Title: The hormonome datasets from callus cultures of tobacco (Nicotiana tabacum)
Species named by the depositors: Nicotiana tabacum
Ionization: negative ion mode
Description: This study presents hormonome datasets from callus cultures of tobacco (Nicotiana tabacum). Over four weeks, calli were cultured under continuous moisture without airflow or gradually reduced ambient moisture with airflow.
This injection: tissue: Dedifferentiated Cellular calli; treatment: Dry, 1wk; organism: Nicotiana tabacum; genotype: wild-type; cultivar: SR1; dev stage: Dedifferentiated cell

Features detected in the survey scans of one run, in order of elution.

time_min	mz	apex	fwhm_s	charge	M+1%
10.27	179.108	1.2e3	9	-	-
10.28	179.119	4.3e3	4	-	-
10.31	178.994	4.4e3	119	-	-
10.32	174.097	1.5e3	10	-	-
10.39	173.987	1.5e3	5	-	-
10.40	174.122	5.2e3	8	-	-
10.41	174.049	1.8e3	19	-	-
10.43	179.072	3.5e4	10	-	-
10.46	179.083	8.1e2	3	-	-
10.47	179.063	2.2e3	6	-	-
10.58	174.028	1.4e3	7	-	-
10.59	179.088	4.6e5	8	-	-
10.63	179.096	2.8e3	3	-	-
10.63	174.085	4.5e4	7	-	-
10.67	174.110	1.5e3	5	-	-
10.70	179.056	7.0e3	38	-	-
10.72	174.056	1.1e4	7	-	-
10.74	174.122	2.0e3	10	-	-
10.78	179.108	2.0e3	9	-	-
10.90	179.108	9.8e2	5	-	-
10.90	174.049	1.6e3	11	-	-
10.92	179.046	1.8e3	8	-	-
10.95	174.110	1.3e3	6	-	-
11.05	179.063	1.9e3	3	-	-
11.07	174.056	9.8e3	18	-	-
11.08	174.122	4.7e3	6	-	-
11.08	179.063	1.6e3	3	-	-
11.09	174.020	2.7e3	25	-	-
11.10	179.060	1.4e3	2	-	-
11.11	174.085	2.0e4	8	-	-
11.15	174.077	3.4e3	8	-	-
11.16	179.062	2.2e3	3	-	-
11.17	173.926	1.0e3	2	-	-
11.18	178.978	3.3e4	25	-	-
11.21	179.071	3.7e5	7	-	-
11.22	174.122	1.9e4	12	-	-
11.36	179.027	3.7e3	2	-	-
11.36	174.077	6.7e2	4	-	-
11.38	179.035	7.2e5	8	-	-
11.41	179.045	3.8e3	5	-	-
11.43	179.027	2.8e3	2	-	-
11.43	174.049	1.5e3	24	-	-
11.44	179.108	2.3e3	7	-	-
11.47	179.046	1.9e3	2	-	-
11.48	174.041	2.0e3	3	-	-
11.52	269.077	7.3e4	3	-	-
11.53	263.150	4.4e3	6	-	-
11.55	263.042	1.3e3	4	-	-
11.57	269.103	3.7e4	15	-	-
11.61	263.104	2.1e3	10	-	-
11.62	263.056	9.1e3	8	-	-
11.66	269.067	3.2e3	15	-	-
11.66	269.249	1.3e3	3	-	-
11.67	263.129	4.8e3	10	-	-
11.69	263.092	2.3e4	14	-	-
11.70	268.999	9.5e2	2	-	-
11.73	263.104	1.9e3	6	-	-
11.73	263.113	3.5e3	8	-	-
11.77	262.934	1.6e3	4	-	-
11.79	263.069	2.1e3	10	-	-
11.80	263.140	1.8e3	6	-	-
11.81	269.077	3.0e3	5	-	-
11.82	263.035	4.2e3	28	-	-
11.82	269.059	1.8e3	7	-	-
11.82	269.046	1.5e3	2	-	-
11.82	263.150	1.8e4	9	-	-
11.93	262.935	1.3e3	3	-	-
11.94	269.249	1.3e3	3	-	-
11.98	263.069	1.5e3	10	-	-
12.02	269.077	6.8e4	5	-	-
12.06	263.069	1.3e3	5	-	-
12.07	269.167	4.9e3	6	-	-
12.07	269.249	1.4e3	6	-	-
12.10	269.067	1.7e3	4	-	-
12.11	263.069	1.8e3	4	-	-
12.11	263.140	1.2e3	3	-	-
12.11	262.934	1.0e3	2	-	-
12.13	269.116	3.4e3	4	-	-
12.13	269.094	3.1e3	4	-	-
12.14	263.129	4.7e4	6	-	-
12.15	269.123	1.1e3	2	-	-
12.18	269.103	1.8e5	10	-	-
12.19	263.092	2.7e4	16	-	-
12.21	263.069	1.4e3	6	-	-
12.25	269.067	2.7e3	8	-	-
12.27	263.104	2.0e3	10	-	-
12.27	269.176	1.6e4	6	-	-
12.33	263.150	1.3e6	5	-	-
12.35	269.140	1.5e5	15	-	-
12.39	269.093	9.8e3	4	-	-
12.40	262.976	3.3e3	14	-	-
12.41	269.046	4.6e3	5	-	-
12.43	263.104	5.6e3	6	-	-
12.43	269.067	2.7e3	15	-	-
12.43	269.006	1.1e3	4	-	-
12.49	269.151	2.1e3	3	-	-
12.49	263.140	1.2e3	5	-	-
12.50	263.069	1.9e3	5	-	-
12.54	269.059	1.9e3	5	-	-
12.55	269.249	1.2e3	5	-	-
12.56	263.035	2.5e3	17	-	-
12.57	269.114	1.1e3	6	-	-
12.59	263.092	1.4e5	5	-	-
12.63	263.077	3.7e4	14	-	-
12.64	269.077	1.6e3	3	-	-
12.67	269.212	5.7e3	179	-	-
12.67	263.070	1.9e3	7	-	-
12.68	269.249	9.9e2	4	-	-
12.70	269.059	2.2e3	5	-	-
12.71	269.151	2.3e3	6	-	-
12.74	269.103	3.5e4	8	-	-
12.77	269.046	1.9e3	5	-	-
12.77	269.249	9.3e2	2	-	-
12.77	263.069	1.3e3	2	-	-
12.81	262.976	1.4e3	4	-	-
12.83	263.035	1.9e3	9	-	-
12.83	263.165	9.7e2	3	-	-
12.83	263.068	1.4e3	10	-	-
12.88	263.129	4.0e4	5	-	-
12.90	269.176	1.3e4	8	-	-
12.93	263.077	4.2e4	6	-	-
12.95	269.130	3.9e4	5	-	-
12.97	269.103	4.4e4	7	-	-
12.97	263.165	9.7e3	4	-	-
12.97	263.069	1.4e3	7	-	-
13.02	263.035	1.6e3	7	-	-
13.06	269.166	8.9e5	5	-	-
13.06	263.069	1.4e3	3	-	-
13.11	269.175	1.4e4	6	-	-
13.11	269.082	1.9e3	3	-	-
13.11	263.129	1.9e6	5	-	-
13.14	269.046	4.0e3	6	-	-
13.15	269.077	2.8e3	3	-	-
13.15	263.041	4.3e3	8	-	-
13.15	269.119	2.1e3	5	-	-
13.16	263.105	3.4e3	8	-	-
13.16	269.025	3.4e3	9	-	-
13.17	263.025	2.5e3	3	-	-
13.18	269.082	1.2e3	4	-	-
13.22	269.006	1.3e3	2	-	-
13.25	263.165	1.3e3	2	-	-
13.26	263.035	2.6e3	16	-	-
13.26	263.069	1.7e3	10	-	-
13.29	268.999	4.3e4	6	-	-
13.30	269.103	2.9e4	8	-	-
13.34	263.041	1.6e3	5	-	-
13.34	269.124	1.1e3	5	-	-
13.40	269.159	3.3e3	8	-	-
13.41	269.176	1.6e4	8	-	-
13.42	263.069	1.9e3	4	-	-
13.47	269.067	2.3e3	3	-	-
13.50	263.070	1.4e3	4	-	-
13.50	262.934	1.0e3	3	-	-
13.53	263.056	3.8e3	12	-	-
13.53	268.999	2.0e4	6	-	-
13.56	269.159	3.0e3	9	-	-
13.57	263.035	1.4e3	3	-	-
13.57	262.935	9.1e2	4	-	-
13.63	263.113	3.0e3	6	-	-
13.64	269.115	1.7e3	4	-	-
13.65	269.167	1.1e3	2	-	-
13.67	263.105	2.9e3	14	-	-
13.67	263.069	1.0e3	4	-	-
13.69	269.006	1.4e3	2	-	-
13.70	269.249	1.4e3	2	-	-
13.73	263.077	1.3e5	5	-	-
13.76	268.998	1.9e3	4	-	-
13.79	263.035	1.2e3	3	-	-
13.80	269.005	1.1e3	3	-	-
13.85	269.082	8.9e3	5	-	-
13.85	263.041	2.3e3	15	-	-
13.86	263.068	1.3e3	3	-	-
13.90	263.140	1.7e3	11	-	-
13.94	263.093	2.3e4	13	-	-
13.97	269.140	5.3e5	6	-	-
13.99	263.150	1.2e4	12	-	-
14.00	263.105	2.9e3	11	-	-
14.00	269.082	1.4e3	10	-	-
14.03	262.935	1.6e3	5	-	-
14.03	269.067	1.8e3	4	-	-
14.05	268.999	8.3e3	8	-	-
14.09	263.035	1.9e3	9	-	-
14.10	263.041	2.6e3	9	-	-
14.23	269.067	2.1e3	9	-	-
14.26	269.176	1.1e5	8	-	-
14.27	263.105	2.1e3	9	-	-
14.27	263.069	9.7e2	3	-	-
14.28	269.249	1.3e3	3	-	-
14.29	263.056	2.3e3	20	-	-
14.31	263.035	1.8e3	13	-	-
14.35	269.082	1.8e3	5	-	-
14.35	263.041	2.1e3	16	-	-
14.35	263.068	1.2e3	7	-	-
14.35	269.017	1.9e3	5	-	-
14.40	269.067	1.7e3	5	-	-
14.41	263.006	1.9e4	6	-	-
14.42	268.999	3.1e3	9	-	-
14.49	263.105	2.6e3	5	-	-
14.49	263.140	1.4e3	3	-	-
14.53	209.013	1.4e3	2	-	-
